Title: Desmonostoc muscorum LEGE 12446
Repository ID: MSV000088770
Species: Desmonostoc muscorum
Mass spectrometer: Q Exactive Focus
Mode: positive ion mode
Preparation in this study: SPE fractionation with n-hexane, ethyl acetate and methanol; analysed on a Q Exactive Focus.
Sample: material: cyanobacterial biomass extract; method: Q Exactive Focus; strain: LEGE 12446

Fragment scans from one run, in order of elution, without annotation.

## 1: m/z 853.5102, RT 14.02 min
[63.912]=5  [539.193]=9  [557.203]=23  [558.207]=12  [575.214]=100  [576.217]=44

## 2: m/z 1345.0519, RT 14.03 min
[560.227]=13  [561.233]=18  [838.523]=59  [839.529]=100  [840.530]=32

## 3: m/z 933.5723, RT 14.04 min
[503.244]=19  [504.247]=5  [517.258]=8  [595.260]=6  [605.239]=6  [622.231]=4
[623.248]=7  [637.266]=27  [638.269]=8  [654.270]=8  [655.276]=62  [656.279]=17
[857.555]=23  [858.559]=11  [901.540]=7  [915.563]=16  [916.570]=12  [933.573]=100

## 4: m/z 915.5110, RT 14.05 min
[545.204]=23  [546.205]=7  [547.219]=8  [563.214]=43  [564.217]=15  [573.198]=42
[574.201]=14  [591.204]=43  [592.206]=16  [609.219]=100  [610.222]=34  [619.196]=6
[636.283]=22  [637.298]=12  [638.299]=7

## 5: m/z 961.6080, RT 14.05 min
[579.222]=27  [580.223]=11  [595.215]=12  [623.209]=12  [624.212]=4  [651.206]=7
[682.224]=100  [683.221]=48  [684.269]=7  [919.596]=12  [920.596]=5  [943.557]=8
[944.555]=4  [961.596]=31

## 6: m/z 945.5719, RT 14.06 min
[607.265]=5  [625.267]=5  [649.266]=41  [650.268]=10  [666.268]=6  [667.276]=100
[668.279]=27  [885.550]=4  [886.553]=5  [927.567]=5  [945.575]=29

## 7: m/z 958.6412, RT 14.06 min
[565.280]=2  [591.262]=2  [593.277]=3  [607.207]=2  [635.204]=1  [646.229]=1
[653.213]=1  [663.281]=5  [679.340]=6  [680.345]=27  [681.295]=6  [681.335]=5
[843.577]=11  [844.579]=6  [845.593]=1  [871.572]=2  [872.578]=2  [958.638]=100

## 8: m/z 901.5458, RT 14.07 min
[545.218]=7  [573.213]=9  [605.240]=100  [606.243]=32  [622.275]=5  [623.249]=83
[624.252]=28

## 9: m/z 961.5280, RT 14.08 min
[579.222]=26  [580.226]=7  [595.216]=10  [623.209]=12  [651.202]=7  [682.224]=100
[683.238]=35  [684.273]=6  [919.592]=9  [943.555]=6

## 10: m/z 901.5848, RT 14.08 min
[545.217]=6  [573.214]=9  [605.240]=100  [606.243]=30  [622.277]=6  [623.250]=92
[624.254]=31

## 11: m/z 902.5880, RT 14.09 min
[545.220]=5  [573.211]=9  [574.216]=7  [605.240]=100  [606.243]=69  [607.250]=26
[622.282]=10  [623.257]=97  [624.259]=70  [625.263]=24  [902.575]=41

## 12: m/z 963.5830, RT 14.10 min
[579.234]=6  [580.223]=16  [581.222]=18  [596.218]=8  [597.213]=6  [609.270]=6
[624.211]=11  [625.208]=7  [653.264]=25  [654.268]=8  [682.222]=21  [683.223]=72
[684.218]=70  [685.289]=31  [686.292]=13  [945.575]=13  [946.575]=8  [963.590]=100

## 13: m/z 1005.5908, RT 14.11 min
[623.250]=7  [641.259]=9  [667.277]=5  [682.270]=3  [683.271]=25  [684.273]=6
[727.297]=16  [728.294]=5  [901.550]=7  [902.553]=4  [919.563]=28  [920.565]=13
[943.555]=5  [961.580]=19  [962.584]=9  [987.584]=10  [988.588]=7  [1005.595]=100

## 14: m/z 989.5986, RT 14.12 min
[607.255]=20  [625.266]=21  [649.266]=30  [650.270]=9  [651.281]=11  [667.276]=65
[668.279]=18  [693.291]=27  [711.302]=23  [712.305]=8  [885.554]=13  [903.562]=52
[904.567]=22  [945.573]=27  [946.576]=14  [971.590]=18  [972.590]=10  [989.601]=100

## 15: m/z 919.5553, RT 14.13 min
[503.243]=6  [565.246]=16  [566.247]=4  [621.239]=4  [622.237]=10  [623.246]=12
[625.264]=6  [639.261]=5  [640.261]=13  [641.259]=16  [642.258]=5  [833.554]=4
[875.574]=5  [900.540]=3  [901.546]=17  [902.557]=18  [903.585]=7  [919.560]=100

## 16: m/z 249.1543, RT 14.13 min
[68.983]=62  [69.984]=8  [86.993]=100  [87.994]=13  [105.004]=85  [106.004]=10
[123.014]=10  [147.050]=12

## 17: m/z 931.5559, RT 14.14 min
[69.025]=6  [565.245]=53  [566.249]=16  [593.230]=5  [620.224]=6  [621.234]=100
[622.237]=31  [635.250]=11  [639.246]=6  [651.280]=5  [652.291]=9  [653.261]=93
[654.265]=31  [899.531]=40  [900.537]=20  [903.569]=5  [931.561]=58

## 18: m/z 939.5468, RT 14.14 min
[543.222]=5  [573.235]=10  [574.243]=100  [575.245]=37  [601.229]=19  [602.234]=11
[629.224]=42  [630.227]=20  [633.255]=22  [634.257]=8  [660.243]=50  [661.248]=80
[662.247]=29  [852.540]=31  [853.541]=24  [939.536]=10

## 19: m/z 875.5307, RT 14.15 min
[491.244]=5  [517.223]=16  [535.234]=15  [536.237]=5  [553.244]=6  [579.224]=100
[580.227]=32  [857.522]=10  [858.524]=9

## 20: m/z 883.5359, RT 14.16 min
[531.240]=6  [573.200]=6  [591.260]=77  [592.263]=29  [605.226]=12  [606.228]=6
[608.263]=16  [609.271]=100  [610.274]=38  [883.528]=28

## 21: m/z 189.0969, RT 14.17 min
[68.983]=90  [69.984]=14  [86.993]=100  [87.994]=12  [105.004]=67  [106.004]=9
[123.014]=8  [147.050]=10

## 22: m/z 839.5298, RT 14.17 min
[517.245]=5  [543.224]=10  [560.227]=73  [561.233]=100  [562.234]=39

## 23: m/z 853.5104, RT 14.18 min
[63.912]=5  [539.192]=9  [557.203]=22  [558.207]=12  [575.214]=100  [576.217]=44

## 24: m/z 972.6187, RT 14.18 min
[108.069]=4  [591.261]=2  [607.256]=3  [633.324]=2  [634.303]=6  [635.306]=2
[693.333]=4  [694.324]=13  [695.323]=5  [799.548]=2  [885.551]=10  [886.555]=9
[887.565]=3  [912.611]=1  [913.609]=2  [954.609]=4  [955.612]=4  [972.623]=100

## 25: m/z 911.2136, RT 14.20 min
[544.228]=3  [545.227]=3  [551.266]=24  [552.269]=6  [571.219]=13  [572.222]=29
[573.220]=18  [574.222]=2  [603.280]=8  [604.282]=10  [605.283]=7  [631.231]=3
[632.246]=15  [633.252]=12  [634.247]=2  [639.281]=17  [640.288]=4  [911.214]=100

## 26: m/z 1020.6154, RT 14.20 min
[579.219]=7  [607.256]=17  [655.276]=6  [682.222]=40  [683.228]=6  [697.285]=14
[698.289]=9  [741.311]=9  [742.313]=15  [743.313]=5  [885.552]=100  [886.554]=45
[933.573]=14  [934.576]=16  [961.531]=7  [975.583]=11  [976.587]=16  [1020.608]=71

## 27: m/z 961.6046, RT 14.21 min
[75.923]=2  [106.845]=4  [106.957]=3  [579.222]=8  [580.220]=2  [595.214]=3
[623.204]=3  [651.218]=2  [682.216]=29  [683.318]=37  [684.313]=12  [919.594]=2
[943.557]=2  [961.603]=100

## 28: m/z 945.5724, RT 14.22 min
[625.270]=5  [649.266]=13  [650.270]=5  [666.267]=5  [667.276]=100  [668.279]=35
[945.573]=35

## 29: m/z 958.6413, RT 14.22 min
[565.281]=2  [591.261]=5  [592.267]=1  [593.279]=2  [607.199]=1  [635.206]=1
[679.337]=6  [680.344]=25  [681.344]=6  [843.579]=11  [844.583]=5  [871.568]=2
[872.579]=2  [958.638]=100

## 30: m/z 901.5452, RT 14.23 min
[605.240]=27  [606.241]=7  [622.278]=16  [623.287]=100  [624.291]=24
